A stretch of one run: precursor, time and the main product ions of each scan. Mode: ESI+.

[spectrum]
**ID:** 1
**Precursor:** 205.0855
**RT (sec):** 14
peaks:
83.0550; 32
112.1191; 31
114.9544; 28
116.9197; 32
117.9996; 27
121.8737; 33
122.8795; 57
139.1070; 33
141.0482; 34
145.0033; 26
146.9291; 41
149.0320; 100
164.0999; 87
187.1090; 70
188.0776; 42

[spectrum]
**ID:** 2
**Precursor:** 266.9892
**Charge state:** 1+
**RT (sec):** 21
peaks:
101.1014; 12
121.0868; 13
151.0465; 15
152.9078; 13
166.0839; 10
169.0311; 22
175.0412; 13
182.9987; 12
202.9514; 19
205.1626; 16
206.9279; 17
208.0833; 10
210.9734; 26
211.9404; 10
221.1515; 12
223.0505; 23
224.1422; 15
225.1003; 17
231.1548; 25
231.9512; 8
249.1732; 100
250.1942; 11

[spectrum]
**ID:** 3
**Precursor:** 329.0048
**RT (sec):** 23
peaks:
101.1018; 4
106.8788; 3
174.9451; 10
176.9625; 4
180.0064; 3
201.0262; 3
209.1285; 3
226.9472; 3
232.0853; 3
235.0294; 3
237.1835; 3
250.9327; 30
252.9372; 100
255.1096; 6
262.2104; 4
268.8383; 4
272.1345; 3
283.0750; 5
284.9711; 3
303.2238; 4
303.8357; 2
311.2095; 16

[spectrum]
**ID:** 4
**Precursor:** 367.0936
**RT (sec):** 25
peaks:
101.9506; 4
117.0159; 4
120.8625; 3
141.0300; 3
160.9154; 7
205.0641; 5
219.0809; 4
227.0033; 10
255.2314; 6
264.9195; 4
283.0208; 7
305.3606; 5
307.1440; 11
308.3374; 17
309.0463; 100
322.2107; 7
323.1875; 10
337.2727; 3
340.0043; 47
349.0421; 20
349.9624; 4
350.6509; 9

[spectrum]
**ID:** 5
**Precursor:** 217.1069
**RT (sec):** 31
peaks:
84.8816; 19
128.9395; 20
130.1086; 15
130.9545; 11
155.0418; 94
155.9579; 11
157.1550; 33
159.0882; 11
161.0318; 8
173.0926; 100
176.0120; 18
185.1210; 9
197.0947; 6
199.0881; 86
200.1054; 25

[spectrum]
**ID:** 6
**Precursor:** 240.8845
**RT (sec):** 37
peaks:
68.9975; 5
113.0301; 10
123.0210; 6
128.9462; 6
135.1706; 7
143.0560; 6
148.0549; 6
149.0170; 10
153.9581; 9
156.9862; 10
159.0177; 15
163.0887; 21
173.0278; 7
177.1191; 8
181.1662; 23
187.1169; 9
195.2040; 8
196.9519; 14
197.8539; 19
199.8428; 20
213.1672; 12
223.0580; 100

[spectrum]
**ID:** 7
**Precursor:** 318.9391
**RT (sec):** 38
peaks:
88.1000; 6
99.0251; 6
111.1258; 4
133.8863; 4
155.0515; 3
158.0863; 4
162.8492; 4
181.1283; 4
197.2445; 5
209.0124; 6
210.7851; 3
235.0220; 9
255.0973; 5
258.8034; 25
261.0211; 12
274.0782; 7
275.9172; 10
277.0252; 13
277.9094; 5
289.0601; 4
300.9107; 100
302.0302; 14

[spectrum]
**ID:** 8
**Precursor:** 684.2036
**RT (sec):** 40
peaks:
220.9779; 10
285.1527; 6
341.0714; 30
341.7146; 5
355.0966; 35
359.1377; 3
429.2128; 100
429.8555; 5
445.2790; 18
493.4245; 4
564.8600; 4
624.0292; 6
624.7045; 2
625.8661; 8
640.1082; 17
641.1095; 10
656.0573; 4
665.8814; 6

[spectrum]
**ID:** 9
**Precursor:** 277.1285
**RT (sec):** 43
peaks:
80.9662; 8
131.9494; 7
144.8519; 9
149.1388; 15
157.2010; 9
161.1277; 6
164.9527; 7
169.0114; 10
203.0329; 100
215.0221; 5
217.0982; 18
221.0429; 9
231.1486; 22
233.8880; 9
242.1310; 3
244.9826; 6
254.8135; 40
258.9357; 60
260.0510; 13

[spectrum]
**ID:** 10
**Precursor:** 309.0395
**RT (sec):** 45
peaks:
116.9391; 21
125.0896; 7
145.0587; 5
174.9037; 6
189.0324; 12
200.7796; 16
213.9463; 8
219.1890; 9
221.1042; 27
225.0793; 6
245.2462; 9
246.7290; 19
249.1227; 26
265.3086; 13
267.2626; 13
273.8562; 14
277.3270; 10
291.3068; 100
292.1694; 26

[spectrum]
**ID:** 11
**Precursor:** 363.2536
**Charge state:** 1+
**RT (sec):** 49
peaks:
99.0938; 9
148.9909; 24
159.0138; 11
243.2500; 7
247.0349; 39
248.9243; 10
261.1104; 10
271.1868; 10
274.9643; 12
278.1128; 5
278.7928; 7
280.9272; 14
286.8720; 5
293.2042; 6
300.1432; 9
302.8054; 11
318.9737; 6
319.8561; 13
322.8950; 10
328.0043; 5
344.9143; 100
346.1740; 10

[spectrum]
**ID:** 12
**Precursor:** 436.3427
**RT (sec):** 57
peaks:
201.1033; 3
203.8880; 4
210.9430; 10
279.1779; 4
320.9418; 2
323.1631; 6
323.9216; 3
325.0321; 6
342.3334; 5
348.7696; 4
351.8236; 6
374.8099; 5
376.8097; 6
381.2934; 3
391.3727; 100
392.8112; 10
417.9314; 12
418.9879; 14
428.3221; 4

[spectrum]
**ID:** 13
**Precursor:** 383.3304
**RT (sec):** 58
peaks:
147.0693; 24
152.0513; 9
167.0596; 11
167.9652; 11
213.2195; 10
229.2397; 22
247.2166; 81
258.9445; 11
271.1706; 10
276.8811; 10
285.2771; 18
301.0780; 14
309.2969; 18
322.1175; 27
322.8444; 39
327.2673; 66
338.8920; 59
340.0546; 25
346.7982; 14
350.3737; 10
364.8058; 100
366.2773; 15

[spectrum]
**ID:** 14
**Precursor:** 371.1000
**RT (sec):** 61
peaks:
111.0440; 3
129.0310; 10
147.0622; 10
185.2293; 3
241.1202; 7
241.8945; 3
259.2083; 55
265.1889; 4
266.8615; 3
278.9992; 3
288.9601; 2
295.2822; 2
308.1960; 2
310.8727; 4
313.1709; 3
353.3237; 5
354.3601; 7
355.1081; 100
355.8855; 4

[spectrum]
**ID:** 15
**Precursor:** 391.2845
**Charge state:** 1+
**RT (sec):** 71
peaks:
71.0656; 10
113.0308; 26
148.9211; 84
166.9232; 27
261.1225; 19
278.2824; 6
279.1309; 100
307.1039; 2
347.1392; 3
373.1300; 4

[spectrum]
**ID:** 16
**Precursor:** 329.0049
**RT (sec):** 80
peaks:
128.9820; 2
174.9395; 10
176.9722; 4
183.0954; 5
185.0139; 2
197.0591; 4
199.1402; 3
209.1303; 10
244.9153; 8
251.0551; 47
252.9937; 100
255.1161; 10
285.0909; 9
294.2294; 3
298.3200; 4
311.1942; 8

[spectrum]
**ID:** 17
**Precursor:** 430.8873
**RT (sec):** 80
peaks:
151.1227; 4
199.0899; 4
208.9678; 16
210.9311; 10
302.8943; 9
311.1732; 5
318.9363; 49
320.9361; 100
341.1641; 16
342.0750; 24
343.0630; 25
349.1141; 6
360.1929; 8
361.1144; 9
370.9538; 11
372.2029; 9
374.2538; 4
386.4247; 4
396.0565; 4
413.1049; 30
415.1826; 4
419.8467; 4

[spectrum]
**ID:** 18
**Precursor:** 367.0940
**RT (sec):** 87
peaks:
149.1666; 3
203.1007; 2
291.0116; 4
294.9974; 2
307.0388; 7
309.0101; 100
322.9167; 5
338.8226; 2
340.2297; 28
349.2218; 11

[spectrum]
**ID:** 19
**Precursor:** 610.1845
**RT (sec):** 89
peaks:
128.9558; 6
221.0838; 26
239.0935; 9
281.0513; 13
285.0112; 10
299.0615; 12
310.2770; 5
353.6628; 6
355.0694; 100
356.8884; 6
398.8857; 6
415.0405; 11
463.3716; 6
577.1959; 7

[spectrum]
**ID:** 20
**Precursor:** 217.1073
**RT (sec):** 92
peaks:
85.1208; 4
111.0410; 4
129.1677; 32
130.0971; 9
135.1456; 4
155.0281; 30
155.9846; 3
157.1860; 5
158.0508; 18
161.0384; 6
171.0092; 10
173.0190; 82
174.9253; 6
176.0284; 15
188.9398; 7
193.9867; 14
199.0359; 100
200.0110; 7

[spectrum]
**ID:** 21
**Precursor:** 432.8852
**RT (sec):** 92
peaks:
183.1092; 7
209.0451; 20
210.9995; 6
213.0040; 5
292.1663; 7
318.9721; 25
319.8514; 5
321.0412; 100
322.9576; 64
331.0841; 5
341.9941; 5
356.9571; 5
360.6720; 8
373.1767; 13
374.0327; 13
374.9984; 14
389.1988; 14
395.8429; 5
414.4510; 12
415.3118; 47
416.3806; 7
425.6589; 6

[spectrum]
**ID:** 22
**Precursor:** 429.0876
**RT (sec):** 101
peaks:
169.0936; 3
208.9580; 10
231.2898; 6
271.2711; 4
286.8102; 4
318.9708; 100
337.9389; 5
341.0504; 68
342.1816; 6
343.1090; 3
344.9558; 11
358.9453; 17
368.9577; 10
370.0412; 5
371.0383; 8
384.2624; 4
386.8889; 4
390.3196; 4
393.2352; 6
394.3733; 3
411.3600; 6
413.8014; 4

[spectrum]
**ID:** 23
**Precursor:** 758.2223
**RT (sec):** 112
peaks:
267.0385; 21
281.0846; 100
299.2591; 10
341.2794; 11
355.1856; 22
415.1253; 22
429.2141; 34
496.2881; 8
503.1332; 77
549.6375; 5
563.3972; 6
602.1652; 6
645.0209; 4
673.1393; 6
690.6219; 16
700.4564; 29
719.1774; 23
741.2372; 29

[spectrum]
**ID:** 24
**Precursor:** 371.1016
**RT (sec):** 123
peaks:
129.0180; 5
147.0446; 13
221.1250; 3
241.1957; 15
259.1341; 31
260.2665; 3
260.9930; 3
312.0406; 3
322.9225; 4
328.1193; 3
338.1867; 3
353.2406; 13
355.0288; 100

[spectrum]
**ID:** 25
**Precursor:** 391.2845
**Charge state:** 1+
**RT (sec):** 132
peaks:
71.0596; 10
113.0939; 26
148.9349; 100
166.9093; 27
261.1230; 22
278.1353; 4
279.1143; 88
309.0696; 2
373.1889; 4

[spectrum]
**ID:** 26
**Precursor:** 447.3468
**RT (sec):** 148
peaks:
85.0991; 12
141.1552; 31
149.1403; 9
272.0930; 2
289.1115; 56
305.8831; 2
307.2547; 9
327.3262; 3
328.3393; 3
344.2458; 3
363.6652; 2
373.1143; 5
376.9911; 3
387.1668; 3
391.1838; 4
402.6766; 4
407.6694; 4
422.0850; 2
429.0453; 11
430.3887; 11
431.2639; 100
432.2660; 4

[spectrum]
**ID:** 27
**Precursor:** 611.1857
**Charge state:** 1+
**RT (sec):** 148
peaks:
221.1292; 3
281.1780; 6
282.1149; 5
285.2151; 3
298.1284; 3
299.2741; 5
307.2370; 7
355.1244; 98
356.1222; 100
356.8870; 3
371.0610; 5
407.4326; 5
416.2195; 6
448.9831; 18
492.3132; 8
522.2009; 11
537.0753; 8
539.4682; 9
545.0282; 3
556.8748; 4
580.7007; 20
593.6517; 18

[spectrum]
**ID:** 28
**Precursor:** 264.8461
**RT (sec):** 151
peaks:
95.0484; 3
123.0025; 5
126.9220; 6
137.0722; 6
151.1725; 8
177.1388; 14
182.1723; 7
185.0614; 8
189.0573; 10
206.1530; 100
207.0617; 17
219.1339; 8
220.8848; 5
222.9679; 8
229.0430; 6
236.1782; 3
246.2364; 12
247.1593; 91
248.1150; 6

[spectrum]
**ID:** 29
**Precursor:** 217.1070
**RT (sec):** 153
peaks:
111.0752; 17
155.0885; 27
155.9479; 9
157.0403; 23
158.1001; 18
173.1471; 85
176.0372; 10
176.8079; 3
189.0385; 3
199.1913; 100
200.0313; 2

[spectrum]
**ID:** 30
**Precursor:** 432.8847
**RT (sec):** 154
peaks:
127.0381; 10
199.1287; 8
211.0464; 14
213.0020; 6
285.2561; 10
313.2021; 8
319.0526; 35
321.0340; 100
322.9876; 87
328.2557; 4
332.9579; 5
334.9342; 12
342.1524; 6
343.1807; 7
344.1792; 19
347.0201; 7
373.4599; 9
388.2134; 21
391.9612; 4
397.0793; 6
415.2060; 53
416.2470; 28

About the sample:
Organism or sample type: Homo sapiens
Acquired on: LTQ Orbitrap Velos
Run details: treatment: icMERS-CoV infection; material: primary lung fibroblasts; method: lipidomics LC-MS/MS, positive mode, HSS T3, LTQ Orbitrap Velos; time: 36 h
Title: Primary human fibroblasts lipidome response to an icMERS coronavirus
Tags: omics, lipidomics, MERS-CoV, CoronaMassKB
